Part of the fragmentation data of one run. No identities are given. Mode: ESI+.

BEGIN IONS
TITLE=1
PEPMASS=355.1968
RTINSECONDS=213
91.055 8
105.036 8
115.052 9
141.174 8
143.070 20
144.079 100
145.086 15
212.128 48
224.130 13
355.198 32
END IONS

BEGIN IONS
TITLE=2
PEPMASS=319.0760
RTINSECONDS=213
167.073 56
168.078 13
180.083 18
194.095 23
227.098 9
247.987 7
274.022 100
275.027 18
276.019 66
277.025 8
END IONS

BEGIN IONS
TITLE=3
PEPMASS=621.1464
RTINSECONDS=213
244.976 22
265.106 23
301.203 21
319.394 20
321.093 23
322.070 100
323.068 59
324.068 62
420.994 24
530.001 23
END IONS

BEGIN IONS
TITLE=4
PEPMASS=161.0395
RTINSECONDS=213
88.992 37
109.046 38
118.062 60
129.860 33
136.115 29
139.053 100
140.051 37
140.112 47
145.077 32
157.954 28
END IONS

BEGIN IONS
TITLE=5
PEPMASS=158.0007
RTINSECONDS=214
106.990 36
112.110 32
115.055 43
117.057 44
123.116 37
131.058 41
139.054 100
140.065 66
141.075 45
147.035 31
END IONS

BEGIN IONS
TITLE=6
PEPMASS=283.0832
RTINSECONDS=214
124.008 31
165.068 60
184.107 28
191.913 25
192.083 55
198.125 29
220.099 28
227.050 100
228.050 34
229.044 37
END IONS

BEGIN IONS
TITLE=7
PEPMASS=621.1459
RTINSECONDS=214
84.079 7
142.020 8
233.080 9
282.091 7
321.296 7
322.071 100
323.074 23
324.068 34
340.895 7
363.172 8
END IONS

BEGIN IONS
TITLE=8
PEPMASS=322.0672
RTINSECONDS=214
91.064 50
120.074 36
129.108 39
143.099 38
150.102 66
151.106 38
171.008 90
182.973 43
191.015 36
276.017 100
END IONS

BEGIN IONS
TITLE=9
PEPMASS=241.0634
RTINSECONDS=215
107.048 75
112.955 77
138.993 68
162.931 77
163.004 100
165.005 75
178.060 70
179.055 89
216.031 81
238.084 98
END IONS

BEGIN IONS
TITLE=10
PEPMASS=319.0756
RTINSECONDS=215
105.043 46
139.087 42
150.100 48
170.999 37
173.011 38
193.090 35
221.033 35
274.022 100
275.028 65
276.024 53
END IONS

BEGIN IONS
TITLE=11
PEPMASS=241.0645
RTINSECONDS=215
116.965 76
138.030 100
160.065 81
163.007 93
165.991 72
170.099 74
175.084 88
179.042 81
208.090 95
238.044 74
END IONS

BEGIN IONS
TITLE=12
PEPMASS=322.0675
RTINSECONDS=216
91.053 36
108.043 28
116.000 23
143.009 24
150.103 100
151.102 38
157.030 21
171.009 48
173.010 30
265.009 28
END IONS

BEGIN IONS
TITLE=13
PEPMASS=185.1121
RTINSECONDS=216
91.053 48
92.024 38
95.968 38
98.985 100
115.968 47
118.018 38
138.962 42
144.067 35
151.968 34
159.087 47
END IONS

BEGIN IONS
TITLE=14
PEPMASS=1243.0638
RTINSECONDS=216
322.068 100
323.078 15
324.069 67
801.278 21
809.893 15
853.608 19
875.667 15
902.216 17
970.059 16
996.547 16
END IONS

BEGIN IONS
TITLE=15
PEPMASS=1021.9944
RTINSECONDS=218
102.005 26
255.123 34
476.480 23
500.902 39
708.640 25
785.670 24
846.239 31
943.994 100
945.005 35
945.044 31
END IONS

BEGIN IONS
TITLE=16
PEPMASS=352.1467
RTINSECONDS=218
81.919 14
105.032 17
106.035 17
149.059 56
159.040 100
182.080 13
187.849 11
230.117 28
241.063 12
291.166 14
END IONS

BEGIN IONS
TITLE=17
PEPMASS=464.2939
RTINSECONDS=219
139.073 34
154.120 33
187.789 36
315.175 36
316.211 34
321.975 32
337.318 33
368.231 32
432.273 73
464.298 100
END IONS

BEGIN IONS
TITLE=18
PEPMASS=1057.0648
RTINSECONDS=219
69.918 31
136.068 100
184.081 27
316.176 21
627.033 20
646.773 18
720.943 17
766.557 23
943.989 60
943.997 97
END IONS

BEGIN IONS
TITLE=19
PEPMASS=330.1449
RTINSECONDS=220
123.064 37
134.993 37
135.058 78
148.060 43
150.070 72
156.036 37
178.102 59
192.116 100
201.883 38
280.103 39
END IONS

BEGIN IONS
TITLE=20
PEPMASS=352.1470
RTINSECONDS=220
99.026 14
105.033 32
149.059 22
159.042 100
160.045 21
209.958 13
230.115 47
231.103 13
235.124 14
241.074 12
END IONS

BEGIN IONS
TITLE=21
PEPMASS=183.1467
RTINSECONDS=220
84.882 18
98.983 100
101.949 27
104.982 20
113.966 25
116.997 18
133.975 21
138.965 19
141.011 19
176.058 19
END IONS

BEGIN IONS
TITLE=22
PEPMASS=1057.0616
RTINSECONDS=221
137.076 94
203.045 31
348.195 30
513.182 31
699.893 40
775.133 36
920.586 36
943.996 100
944.999 61
945.996 32
END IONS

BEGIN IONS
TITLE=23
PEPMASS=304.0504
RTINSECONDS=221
109.026 14
121.034 9
122.035 13
124.051 13
139.077 12
140.085 9
152.046 29
195.064 100
196.068 9
199.177 9
END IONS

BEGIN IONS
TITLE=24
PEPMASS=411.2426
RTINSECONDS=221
111.099 28
113.116 20
116.109 20
139.075 24
142.138 21
192.988 18
195.065 100
198.799 20
331.219 36
333.890 21
END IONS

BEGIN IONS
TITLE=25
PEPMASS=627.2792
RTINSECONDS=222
125.110 13
153.139 26
154.145 15
195.063 17
264.083 18
371.032 14
393.237 100
395.259 15
420.818 15
627.285 19
END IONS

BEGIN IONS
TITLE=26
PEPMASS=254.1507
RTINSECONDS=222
125.013 100
140.075 49
165.069 44
166.075 59
167.077 39
167.092 54
168.920 43
196.108 41
200.106 43
234.948 79
END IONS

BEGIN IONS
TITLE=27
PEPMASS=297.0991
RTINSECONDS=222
143.097 44
152.850 43
166.069 100
181.890 43
182.075 45
183.898 46
227.056 48
247.108 40
269.130 48
278.178 40
END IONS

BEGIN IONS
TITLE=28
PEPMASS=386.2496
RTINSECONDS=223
95.060 24
109.100 20
122.071 100
136.060 20
148.086 23
150.101 41
152.107 21
168.101 32
265.191 26
386.255 62
END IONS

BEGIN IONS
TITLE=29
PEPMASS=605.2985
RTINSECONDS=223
125.107 6
140.138 6
153.137 9
192.228 7
195.064 100
197.043 7
310.163 8
340.010 8
393.237 25
605.304 35
END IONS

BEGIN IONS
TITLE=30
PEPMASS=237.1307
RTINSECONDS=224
72.092 9
96.058 18
102.072 9
122.056 8
124.049 58
152.083 9
156.052 9
181.071 100
182.074 9
207.083 10
END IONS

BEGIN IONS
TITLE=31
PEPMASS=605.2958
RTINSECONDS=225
91.113 43
139.073 45
174.898 47
184.035 44
195.066 100
232.925 49
253.103 45
254.119 44
458.828 46
605.297 67
END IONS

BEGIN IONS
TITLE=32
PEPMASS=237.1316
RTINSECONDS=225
96.056 14
109.025 3
124.050 93
125.051 8
137.083 3
141.965 3
142.063 4
149.043 3
181.071 100
182.074 9
END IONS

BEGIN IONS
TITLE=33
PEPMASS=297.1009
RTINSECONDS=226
139.060 31
166.067 74
167.067 29
181.070 42
183.102 23
210.122 42
227.062 26
241.081 49
269.107 50
297.105 100
END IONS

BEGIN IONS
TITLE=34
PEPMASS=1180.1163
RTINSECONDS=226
239.089 32
259.142 39
305.122 28
330.152 38
843.664 35
857.170 40
930.218 37
943.976 100
944.082 28
944.997 48
END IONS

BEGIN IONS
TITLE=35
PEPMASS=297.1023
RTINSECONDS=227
115.052 21
166.065 29
168.069 21
181.080 37
182.113 23
214.038 23
219.105 29
227.047 33
282.072 28
297.098 100
END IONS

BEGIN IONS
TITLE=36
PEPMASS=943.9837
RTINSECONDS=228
133.977 100
170.995 90
243.231 84
259.724 78
393.128 84
480.132 78
531.284 78
639.368 94
644.941 82
747.722 92
END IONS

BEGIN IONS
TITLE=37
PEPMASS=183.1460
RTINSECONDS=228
98.986 61
110.111 70
116.967 51
124.051 100
129.937 52
148.963 40
161.994 41
END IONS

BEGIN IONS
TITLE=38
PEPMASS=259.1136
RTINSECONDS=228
116.071 35
119.075 35
125.015 100
152.927 32
155.063 39
157.082 32
183.952 52
185.120 35
198.939 48
217.103 34
END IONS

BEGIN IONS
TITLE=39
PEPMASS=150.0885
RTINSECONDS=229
96.017 34
96.067 25
103.051 22
105.067 34
106.062 100
106.076 37
107.071 40
116.930 32
121.093 24
END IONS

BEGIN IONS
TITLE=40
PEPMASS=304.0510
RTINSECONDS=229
78.042 18
86.965 22
152.110 21
189.049 43
203.057 19
216.951 100
217.040 73
219.037 32
258.064 27
276.076 45
END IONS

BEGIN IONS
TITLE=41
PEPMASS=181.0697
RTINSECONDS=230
45.002 28
124.050 100
143.068 44
161.053 37
181.069 46
END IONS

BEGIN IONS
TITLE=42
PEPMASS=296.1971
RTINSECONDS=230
48.995 9
74.964 10
98.096 100
99.099 11
181.072 11
184.116 8
200.931 9
212.139 14
254.188 13
278.194 8
END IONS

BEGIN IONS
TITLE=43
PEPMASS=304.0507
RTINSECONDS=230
105.959 5
117.069 27
118.076 16
146.083 5
148.058 5
216.951 100
217.035 6
217.955 11
244.982 9
276.075 6
END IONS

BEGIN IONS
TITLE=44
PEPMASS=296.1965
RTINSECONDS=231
56.062 9
66.916 10
98.096 100
100.075 11
162.000 9
184.114 10
185.124 9
198.126 16
202.104 11
245.974 10
END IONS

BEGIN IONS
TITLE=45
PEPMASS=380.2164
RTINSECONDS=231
91.054 28
151.076 21
243.137 33
255.130 17
259.135 15
271.134 12
273.148 28
288.160 38
362.207 13
380.220 100
END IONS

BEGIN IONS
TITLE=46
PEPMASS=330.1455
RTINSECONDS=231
48.998 14
78.979 14
109.044 16
128.063 14
135.058 22
157.012 16
163.091 53
192.118 100
195.064 22
330.145 21
END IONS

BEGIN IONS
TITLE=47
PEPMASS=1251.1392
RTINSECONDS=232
192.118 12
287.973 5
328.089 4
330.150 100
331.154 21
332.154 6
801.730 5
1013.356 5
1048.183 4
1057.567 4
END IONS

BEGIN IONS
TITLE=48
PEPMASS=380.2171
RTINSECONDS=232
91.054 64
151.077 41
189.087 23
216.957 28
241.120 22
243.137 24
259.131 26
288.159 54
362.207 28
380.222 100
END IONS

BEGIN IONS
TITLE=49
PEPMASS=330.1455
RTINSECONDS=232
109.039 48
146.052 35
151.037 95
163.090 100
177.148 28
178.099 36
192.118 82
195.067 38
253.114 30
284.182 31
END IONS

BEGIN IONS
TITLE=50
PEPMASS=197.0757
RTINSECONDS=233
111.011 51
113.962 40
121.955 45
122.944 38
134.956 38
138.958 47
156.972 100
158.971 45
174.971 59
195.089 49
END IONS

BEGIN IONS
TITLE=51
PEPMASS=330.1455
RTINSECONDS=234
109.043 58
133.047 24
135.058 61
137.043 22
150.070 24
151.035 31
161.076 39
163.092 24
178.100 23
192.121 100
END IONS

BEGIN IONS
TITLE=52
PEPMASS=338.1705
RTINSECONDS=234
117.069 46
123.045 38
137.060 46
141.071 38
165.053 100
204.089 43
221.099 44
229.100 41
247.111 64
338.171 49
END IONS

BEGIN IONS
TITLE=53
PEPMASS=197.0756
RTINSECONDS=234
70.033 48
101.947 46
116.971 68
134.945 95
138.070 84
138.955 89
156.973 82
174.969 73
182.086 100
END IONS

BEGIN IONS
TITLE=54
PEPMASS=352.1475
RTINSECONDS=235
56.025 4
105.034 28
112.944 4
126.055 4
149.060 32
150.064 4
159.041 100
160.045 9
187.074 5
230.112 11
END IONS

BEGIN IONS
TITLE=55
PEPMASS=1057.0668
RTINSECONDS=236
99.985 40
132.984 41
136.072 36
259.061 39
434.894 38
520.745 38
722.617 35
732.140 39
940.269 35
943.980 100
END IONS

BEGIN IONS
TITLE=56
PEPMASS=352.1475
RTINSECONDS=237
80.083 5
105.032 34
120.979 5
124.068 5
133.101 5
149.060 17
159.041 100
160.043 11
187.072 15
230.114 16
END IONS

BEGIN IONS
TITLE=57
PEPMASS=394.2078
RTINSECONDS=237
98.067 21
118.063 23
120.044 31
123.025 31
125.939 21
127.083 21
153.128 21
160.036 34
165.069 100
190.111 34
END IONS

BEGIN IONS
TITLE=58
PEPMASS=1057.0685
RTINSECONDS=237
136.075 37
158.959 31
192.024 30
491.767 31
505.031 31
679.657 27
856.716 32
858.803 28
900.770 26
943.983 100
END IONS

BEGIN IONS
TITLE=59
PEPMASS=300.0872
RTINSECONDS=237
80.097 22
131.095 24
192.082 37
220.093 34
227.049 100
228.059 43
229.046 24
246.967 22
257.069 26
282.074 28
END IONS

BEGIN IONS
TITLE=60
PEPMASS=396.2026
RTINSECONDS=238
98.059 14
106.066 8
123.023 68
124.029 15
165.070 100
166.072 13
175.971 5
245.119 5
262.126 10
291.149 8
END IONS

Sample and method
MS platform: maXis
This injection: run type: standard; extract: methanol; dose: 10 µM
Study: NIH Pharmacologically Active Library
MassIVE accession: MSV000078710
